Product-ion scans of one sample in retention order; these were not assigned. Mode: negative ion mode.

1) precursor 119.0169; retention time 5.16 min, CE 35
mass/charge, norm. int.
59.0134, 100

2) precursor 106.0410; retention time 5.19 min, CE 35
mass/charge, norm. int.
45.9931, 100
106.0405, 77
44.9978, 53
46.0011, 37
41.0141, 12
73.9322, 10

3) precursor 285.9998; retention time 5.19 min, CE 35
mass/charge, norm. int.
59.0134, 100
141.9569, 5

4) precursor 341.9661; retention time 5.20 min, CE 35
mass/charge, norm. int.
112.9850, 100
68.9954, 66

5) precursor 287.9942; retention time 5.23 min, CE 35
mass/charge, norm. int.
59.0134, 100
60.0168, 13

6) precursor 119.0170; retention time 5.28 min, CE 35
mass/charge, norm. int.
59.0134, 100

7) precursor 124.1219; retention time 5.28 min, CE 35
mass/charge, norm. int.
124.1214, 100
41.9981, 20
79.9571, 9
66.0347, 7
69.9306, 5
116.8766, 5
53.0516, 4

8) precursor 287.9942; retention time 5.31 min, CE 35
mass/charge, norm. int.
59.0134, 100
203.9723, 3
143.9514, 3

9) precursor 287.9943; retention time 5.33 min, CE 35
mass/charge, norm. int.
59.0134, 100
60.0168, 12

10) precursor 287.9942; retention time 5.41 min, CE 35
mass/charge, norm. int.
59.0134, 100
143.9514, 4
203.9723, 3

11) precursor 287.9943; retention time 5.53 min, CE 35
mass/charge, norm. int.
59.0134, 100
143.9514, 3
203.9722, 3

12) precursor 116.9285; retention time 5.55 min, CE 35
mass/charge, norm. int.
99.9253, 100
116.9280, 63
59.0134, 4
71.0498, 2

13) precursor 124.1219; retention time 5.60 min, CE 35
mass/charge, norm. int.
124.1213, 100
94.0294, 12
61.9880, 11
66.0347, 10
41.9982, 9
62.9084, 4
40.9359, 4
98.0023, 4

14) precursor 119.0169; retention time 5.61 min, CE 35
mass/charge, norm. int.
59.0134, 100

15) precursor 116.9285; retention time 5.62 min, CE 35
mass/charge, norm. int.
99.9253, 100
116.9280, 58
59.0134, 3

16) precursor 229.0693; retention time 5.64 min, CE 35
mass/charge, norm. int.
103.0395, 100
57.0342, 17

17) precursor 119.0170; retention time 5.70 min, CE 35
mass/charge, norm. int.
59.0134, 100

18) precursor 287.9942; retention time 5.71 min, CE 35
mass/charge, norm. int.
59.0134, 100
203.9722, 3
143.9513, 3

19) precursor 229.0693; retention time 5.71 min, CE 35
mass/charge, norm. int.
103.0395, 100
57.0342, 18
59.0134, 7

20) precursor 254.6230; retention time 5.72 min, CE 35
mass/charge, norm. int.
74.0244, 100
96.9597, 99
61.9880, 56
103.0397, 5
154.9470, 5
112.9853, 4
79.9571, 4
68.9954, 4
75.0278, 3
59.0136, 2

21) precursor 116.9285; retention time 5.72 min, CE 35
mass/charge, norm. int.
99.9253, 100
116.9280, 57
59.0134, 3

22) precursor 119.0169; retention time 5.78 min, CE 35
mass/charge, norm. int.
59.0134, 100

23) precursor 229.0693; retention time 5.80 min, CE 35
mass/charge, norm. int.
103.0396, 100
59.0134, 53
57.0342, 7

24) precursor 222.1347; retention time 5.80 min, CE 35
mass/charge, norm. int.
59.0134, 100

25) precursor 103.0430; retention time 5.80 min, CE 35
mass/charge, norm. int.
59.0134, 100
57.0342, 18
41.0029, 18
103.0396, 14

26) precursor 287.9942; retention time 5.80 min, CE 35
mass/charge, norm. int.
59.0134, 100
143.9514, 3
203.9723, 3

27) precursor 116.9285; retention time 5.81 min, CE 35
mass/charge, norm. int.
99.9253, 100
116.9280, 62
59.0134, 7
71.0498, 4

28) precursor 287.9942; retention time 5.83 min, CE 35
mass/charge, norm. int.
59.0134, 100
60.0168, 11
96.9597, 4
103.0396, 3

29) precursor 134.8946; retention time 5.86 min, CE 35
mass/charge, norm. int.
134.8940, 100
99.9253, 68

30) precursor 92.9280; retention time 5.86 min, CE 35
mass/charge, norm. int.
59.0134, 100
92.9275, 43
65.0141, 9
60.0168, 9
64.0064, 6
65.9982, 5
45.0653, 3
85.9459, 3

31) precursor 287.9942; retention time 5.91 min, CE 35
mass/charge, norm. int.
59.0134, 100
143.9513, 3

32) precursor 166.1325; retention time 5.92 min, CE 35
mass/charge, norm. int.
124.1213, 100
166.1319, 10
122.1421, 5
41.9981, 4
41.0029, 4
79.9571, 3
95.1231, 3
68.9953, 3

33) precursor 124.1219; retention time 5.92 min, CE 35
mass/charge, norm. int.
124.1213, 100
66.0345, 15
94.0294, 13
79.9571, 8
41.9982, 7
85.0666, 5
42.0163, 4

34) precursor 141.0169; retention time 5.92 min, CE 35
mass/charge, norm. int.
59.0134, 100

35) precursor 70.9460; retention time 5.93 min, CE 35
mass/charge, norm. int.
41.0029, 100
61.7258, 67
45.6162, 54
60.1545, 51

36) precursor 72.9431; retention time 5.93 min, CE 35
mass/charge, norm. int.
50.7282, 100
48.7342, 62
40.8736, 58
60.6113, 55
62.7545, 54
43.8427, 48
70.6338, 48

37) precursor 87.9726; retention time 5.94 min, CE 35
mass/charge, norm. int.
41.9981, 100
41.9607, 41
52.0057, 38

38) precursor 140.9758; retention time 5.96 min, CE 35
mass/charge, norm. int.
59.0134, 100

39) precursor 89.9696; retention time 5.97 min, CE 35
mass/charge, norm. int.
43.0185, 100
41.0029, 26
44.0218, 11
42.0062, 6

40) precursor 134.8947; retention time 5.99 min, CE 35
mass/charge, norm. int.
134.8940, 100
99.9252, 70

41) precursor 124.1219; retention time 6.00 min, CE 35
mass/charge, norm. int.
124.1213, 100
94.0294, 16
66.0347, 12

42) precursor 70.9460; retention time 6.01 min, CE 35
mass/charge, norm. int.
53.6430, 100
60.5306, 100
53.1924, 96
40.5323, 96
41.6718, 95
61.0727, 89
55.3817, 88
42.7754, 83

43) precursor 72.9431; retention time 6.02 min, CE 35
mass/charge, norm. int.
44.5745, 100
59.1350, 97
48.5384, 97
59.2174, 96
47.7492, 95
62.1487, 95
56.2418, 88
59.8043, 87
54.8626, 83
59.8560, 83
56.8369, 81
60.5670, 79

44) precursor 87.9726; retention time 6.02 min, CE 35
mass/charge, norm. int.
41.9982, 100
52.0674, 55

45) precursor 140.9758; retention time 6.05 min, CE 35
mass/charge, norm. int.
59.0134, 100
70.9456, 17
80.0060, 3
110.8867, 3
132.0624, 3
41.0365, 3

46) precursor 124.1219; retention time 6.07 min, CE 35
mass/charge, norm. int.
124.1213, 100
94.0295, 17
66.0345, 13
75.9201, 13
41.9982, 12
48.8996, 11
102.9621, 10
43.0696, 9

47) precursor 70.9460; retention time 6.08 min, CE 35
mass/charge, norm. int.
50.7284, 100
42.0729, 86
59.5777, 81
54.4971, 74
45.0501, 69
54.5983, 69
49.8889, 68

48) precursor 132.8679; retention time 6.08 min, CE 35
mass/charge, norm. int.
73.0291, 100
97.9308, 50
59.0134, 47
132.8672, 38

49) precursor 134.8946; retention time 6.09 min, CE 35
mass/charge, norm. int.
134.8940, 100
99.9253, 61
97.9309, 2
75.0083, 1

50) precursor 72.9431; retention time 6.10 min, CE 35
mass/charge, norm. int.
51.5310, 100
42.7383, 96
50.7284, 95
48.4675, 90
71.0760, 88
63.9548, 87
42.8274, 82

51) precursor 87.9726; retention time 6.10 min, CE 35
mass/charge, norm. int.
41.9982, 100
48.7124, 43
65.7898, 42
77.8344, 42

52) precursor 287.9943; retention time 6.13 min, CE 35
mass/charge, norm. int.
59.0134, 100
143.9513, 3

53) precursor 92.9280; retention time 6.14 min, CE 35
mass/charge, norm. int.
59.0134, 100
92.9275, 26
65.0141, 9
60.0168, 6
65.9982, 4
64.0065, 3
44.9049, 3
62.9765, 2

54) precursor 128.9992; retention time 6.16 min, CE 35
mass/charge, norm. int.
99.0083, 100
41.0029, 92
85.0291, 90
57.0342, 85
59.0136, 48
71.0136, 46
70.9459, 45
43.0186, 36
85.0656, 32
83.0501, 30
67.0187, 27

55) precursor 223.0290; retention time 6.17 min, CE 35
mass/charge, norm. int.
59.0134, 100
70.9456, 63
74.9904, 8
47.9507, 4
206.7625, 4
207.2449, 4
217.1242, 3

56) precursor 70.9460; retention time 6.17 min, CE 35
mass/charge, norm. int.
41.0029, 100
52.2104, 40

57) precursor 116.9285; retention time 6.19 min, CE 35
mass/charge, norm. int.
99.9253, 100
116.9279, 59
59.0134, 4
73.0291, 4

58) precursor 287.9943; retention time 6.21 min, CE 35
mass/charge, norm. int.
59.0134, 100
203.9723, 3
143.9514, 3

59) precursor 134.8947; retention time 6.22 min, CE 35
mass/charge, norm. int.
134.8941, 100
99.9253, 74

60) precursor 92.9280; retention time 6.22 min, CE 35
mass/charge, norm. int.
59.0135, 100
92.9276, 45
65.0141, 11
60.0168, 7
64.0065, 4
65.9982, 3
58.0809, 2

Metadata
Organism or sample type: Homo sapiens
Acquired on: Thermo Orbitrap Fusion Lumos Tribrid
Study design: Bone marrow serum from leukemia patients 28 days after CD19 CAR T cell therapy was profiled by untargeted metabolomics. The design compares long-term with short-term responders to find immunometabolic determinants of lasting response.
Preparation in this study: Bone marrow serum, untargeted LC-MS on Orbitrap Fusion Lumos, HILIC and reversed-phase columns, positive and negative ionisation.
Method: HILIC negative
Treatment: CD19 CAR T cell therapy
Material: bone marrow serum
Clinical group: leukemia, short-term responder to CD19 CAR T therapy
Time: day 28 after CAR T infusion
Title: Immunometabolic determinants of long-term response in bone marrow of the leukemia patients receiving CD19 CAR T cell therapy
